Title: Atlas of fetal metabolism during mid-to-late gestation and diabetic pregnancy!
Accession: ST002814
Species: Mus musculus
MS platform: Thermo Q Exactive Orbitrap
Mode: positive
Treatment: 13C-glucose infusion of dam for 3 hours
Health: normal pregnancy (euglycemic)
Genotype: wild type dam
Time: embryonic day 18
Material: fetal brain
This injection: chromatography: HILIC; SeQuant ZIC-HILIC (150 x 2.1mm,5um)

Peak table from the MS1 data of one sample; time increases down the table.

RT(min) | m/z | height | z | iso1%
14.20 | 216.159 | 4.8e3 | - | -
14.20 | 81.017 | 4.4e3 | - | -
14.26 | 212.177 | 2.5e4 | - | -
14.26 | 104.059 | 6.6e3 | - | -
14.26 | 172.109 | 5.1e3 | - | -
14.26 | 244.226 | 4.9e3 | - | -
14.26 | 104.074 | 4.4e3 | - | -
14.32 | 337.897 | 1.6e5 | - | -
14.32 | 354.923 | 1.1e5 | - | -
14.32 | 212.062 | 5.6e4 | - | -
14.32 | 342.852 | 4.5e4 | - | -
14.32 | 359.879 | 4.1e4 | - | -
14.32 | 364.834 | 3.8e4 | - | -
14.32 | 212.125 | 3.5e4 | - | -
14.32 | 400.893 | 1.6e4 | - | -
14.32 | 386.816 | 1.3e4 | - | -
14.32 | 405.848 | 1.0e4 | - | -
14.32 | 468.855 | 5.9e3 | - | -
14.32 | 171.088 | 5.3e3 | - | -
14.32 | 156.990 | 4.6e3 | - | -
14.32 | 548.984 | 4.4e3 | - | -
14.37 | 474.870 | 4.9e3 | - | -
14.37 | 170.128 | 4.6e3 | - | -
14.37 | 213.122 | 4.6e3 | - | -
14.43 | 342.200 | 5.3e3 | - | -
14.43 | 197.153 | 4.8e3 | - | -
14.50 | 212.114 | 2.1e4 | - | -
14.50 | 251.053 | 6.6e3 | - | -
14.50 | 232.117 | 5.6e3 | - | -
14.50 | 81.045 | 4.1e3 | - | -
14.55 | 212.117 | 1.9e4 | - | -
14.55 | 96.957 | 1.0e4 | - | -
14.55 | 312.998 | 5.3e3 | - | -
14.55 | 198.006 | 4.8e3 | - | -
14.55 | 140.958 | 4.5e3 | - | -
14.61 | 176.961 | 7.1e3 | - | -
14.61 | 279.092 | 5.6e3 | - | -
14.61 | 225.195 | 4.3e3 | - | -
14.61 | 205.117 | 4.2e3 | - | -
14.67 | 137.983 | 3.3e4 | - | -
14.67 | 239.963 | 8.5e3 | - | -
14.67 | 123.007 | 5.3e3 | - | -
14.67 | 242.906 | 4.8e3 | - | -
14.67 | 299.256 | 4.4e3 | - | -
14.67 | 100.024 | 4.0e3 | - | -
14.73 | 141.050 | 4.6e4 | - | -
14.73 | 212.010 | 2.0e4 | - | -
14.73 | 203.052 | 9.4e3 | - | -
14.73 | 340.039 | 4.7e3 | - | -
14.73 | 135.080 | 4.6e3 | - | -
14.73 | 274.174 | 4.6e3 | - | -
14.79 | 193.142 | 5.2e3 | - | -
14.79 | 204.159 | 4.9e3 | - | -
14.79 | 221.022 | 4.5e3 | - | -
14.85 | 434.890 | 2.1e4 | - | -
14.85 | 497.885 | 1.0e4 | - | -
14.85 | 417.863 | 9.4e3 | - | -
14.85 | 439.845 | 8.0e3 | - | -
14.91 | 212.068 | 9.5e3 | - | -
14.91 | 92.071 | 5.9e3 | - | -
14.91 | 214.179 | 5.1e3 | - | -
14.91 | 215.156 | 4.2e3 | - | -
14.97 | 212.105 | 4.5e4 | - | -
14.97 | 253.146 | 5.6e3 | - | -
14.97 | 259.961 | 5.2e3 | - | -
15.02 | 128.081 | 4.5e3 | - | -
15.02 | 241.084 | 4.4e3 | - | -
15.08 | 202.068 | 1.3e4 | - | -
15.08 | 198.961 | 4.4e3 | - | -
15.14 | 209.068 | 3.6e4 | - | -
15.14 | 290.033 | 1.3e4 | - | -
15.14 | 137.980 | 5.3e3 | - | -
15.14 | 129.091 | 4.7e3 | - | -
15.20 | 277.093 | 8.6e3 | - | -
15.20 | 432.885 | 7.9e3 | - | -
15.20 | 143.070 | 5.5e3 | - | -
15.20 | 140.021 | 5.1e3 | - | -
15.20 | 188.957 | 5.0e3 | - | -
15.20 | 174.148 | 4.6e3 | - | -
15.26 | 193.094 | 6.7e4 | - | -
15.26 | 261.119 | 3.6e4 | - | -
15.26 | 454.867 | 6.8e3 | - | -
15.26 | 252.048 | 6.6e3 | - | -
15.26 | 91.054 | 5.8e3 | - | -
15.26 | 212.341 | 5.7e3 | - | -
15.26 | 354.283 | 5.2e3 | - | -
15.26 | 445.162 | 5.1e3 | - | -
15.26 | 171.088 | 4.9e3 | - | -
15.26 | 428.034 | 4.8e3 | - | -
15.26 | 118.090 | 4.7e3 | - | -
15.26 | 313.981 | 4.5e3 | - | -
15.26 | 149.059 | 4.2e3 | - | -
15.31 | 122.006 | 4.2e4 | - | -
15.31 | 135.080 | 5.3e3 | - | -
15.31 | 286.200 | 5.0e3 | - | -
15.31 | 81.017 | 5.0e3 | - | -
15.31 | 232.117 | 4.7e3 | - | -
15.31 | 219.988 | 4.4e3 | - | -
15.31 | 406.885 | 4.4e3 | - | -
15.38 | 202.917 | 5.8e3 | - | -
15.38 | 187.132 | 5.3e3 | - | -
15.38 | 245.148 | 4.5e3 | - | -
15.43 | 212.126 | 5.9e4 | - | -
15.43 | 212.121 | 1.4e4 | - | -
15.43 | 116.107 | 4.2e3 | - | -
15.48 | 151.086 | 5.8e3 | - | -
15.48 | 284.195 | 4.2e3 | - | -
15.55 | 331.942 | 6.8e3 | - | -
15.55 | 82.014 | 5.1e3 | - | -
15.55 | 140.996 | 4.2e3 | - | -
15.61 | 226.106 | 5.9e3 | - | -
15.61 | 142.051 | 5.7e3 | - | -
15.61 | 206.138 | 5.1e3 | - | -
15.61 | 445.053 | 5.1e3 | - | -
15.61 | 225.019 | 4.0e3 | - | -
15.66 | 437.922 | 7.7e3 | - | -
15.66 | 230.174 | 4.4e3 | - | -
15.72 | 352.969 | 7.5e3 | - | -
15.72 | 384.219 | 5.2e3 | - | -
15.72 | 215.156 | 4.3e3 | - | -
15.72 | 371.313 | 4.0e3 | - | -
15.77 | 375.935 | 2.0e4 | - | -
15.77 | 545.996 | 8.2e3 | - | -
15.77 | 152.070 | 5.4e3 | - | -
15.77 | 218.109 | 5.2e3 | - | -
15.77 | 355.943 | 4.7e3 | - | -
15.77 | 227.199 | 4.4e3 | - | -
15.77 | 206.943 | 4.4e3 | - | -
15.83 | 304.935 | 5.4e3 | - | -
15.83 | 118.090 | 4.6e3 | - | -
15.89 | 179.010 | 4.9e3 | - | -
15.89 | 377.924 | 4.8e3 | - | -
15.89 | 171.088 | 4.5e3 | - | -
15.89 | 189.148 | 4.3e3 | - | -
15.95 | 221.016 | 1.2e4 | - | -
15.95 | 113.071 | 5.4e3 | - | -
15.95 | 150.026 | 4.7e3 | - | -
16.01 | 452.878 | 9.4e3 | - | -
16.01 | 340.039 | 4.8e3 | - | -
16.01 | 180.903 | 4.5e3 | - | -
16.06 | 280.982 | 9.1e3 | - | -
16.06 | 118.073 | 6.6e3 | - | -
16.06 | 352.935 | 5.5e3 | - | -
16.06 | 216.158 | 5.3e3 | - | -
16.06 | 232.117 | 4.7e3 | - | -
16.06 | 396.910 | 4.7e3 | - | -
16.12 | 212.068 | 1.1e4 | - | -
16.12 | 275.977 | 7.8e3 | - | -
16.12 | 183.137 | 4.3e3 | - | -
16.18 | 212.128 | 5.8e4 | - | -
16.18 | 419.913 | 5.1e3 | - | -
16.18 | 197.152 | 4.6e3 | - | -
16.18 | 198.006 | 4.5e3 | - | -
16.18 | 299.955 | 4.4e3 | - | -
16.24 | 212.051 | 1.6e4 | - | -
16.24 | 299.256 | 4.0e3 | - | -
16.24 | 298.958 | 3.9e3 | - | -
16.29 | 212.074 | 2.0e4 | - | -
16.29 | 370.980 | 1.2e4 | - | -
16.29 | 453.900 | 6.1e3 | - | -
16.29 | 99.080 | 5.2e3 | - | -
16.29 | 204.159 | 4.5e3 | - | -
16.35 | 212.063 | 3.5e4 | - | -
16.35 | 212.116 | 1.9e4 | - | -
16.35 | 143.048 | 7.8e3 | - | -
16.35 | 205.117 | 4.5e3 | - | -
16.35 | 139.075 | 4.2e3 | - | -
16.41 | 250.993 | 2.9e4 | - | -
16.41 | 257.966 | 8.9e3 | - | -
16.41 | 240.047 | 7.6e3 | - | -
16.41 | 171.088 | 4.6e3 | - | -
16.41 | 314.047 | 3.8e3 | - | -
16.47 | 132.076 | 5.2e4 | - | -
16.47 | 212.011 | 2.7e4 | - | -
16.47 | 294.024 | 7.4e3 | - | -
16.47 | 260.996 | 6.5e3 | - | -
16.47 | 325.959 | 6.4e3 | - | -
16.47 | 300.200 | 5.3e3 | - | -
16.47 | 384.219 | 5.2e3 | - | -
16.47 | 240.997 | 4.1e3 | - | -
16.53 | 297.958 | 3.6e4 | - | -
16.53 | 351.935 | 3.4e4 | - | -
16.53 | 346.980 | 2.7e4 | - | -
16.53 | 311.943 | 9.1e3 | - | -
16.53 | 102.013 | 7.2e3 | - | -
16.53 | 259.961 | 6.1e3 | - | -
16.53 | 236.111 | 5.5e3 | - | -
16.53 | 282.971 | 5.3e3 | - | -
16.53 | 113.059 | 5.2e3 | - | -
16.53 | 199.989 | 5.0e3 | - | -
16.53 | 352.919 | 4.4e3 | - | -
16.53 | 189.148 | 3.9e3 | - | -
16.58 | 143.039 | 1.5e5 | - | -
16.58 | 197.016 | 7.5e4 | - | -
16.58 | 274.992 | 3.0e4 | - | -
16.58 | 233.966 | 1.6e4 | - | -
16.58 | 291.067 | 1.5e4 | - | -
16.58 | 277.956 | 1.2e4 | - | -
16.58 | 375.923 | 4.7e3 | - | -
16.58 | 186.184 | 4.6e3 | - | -
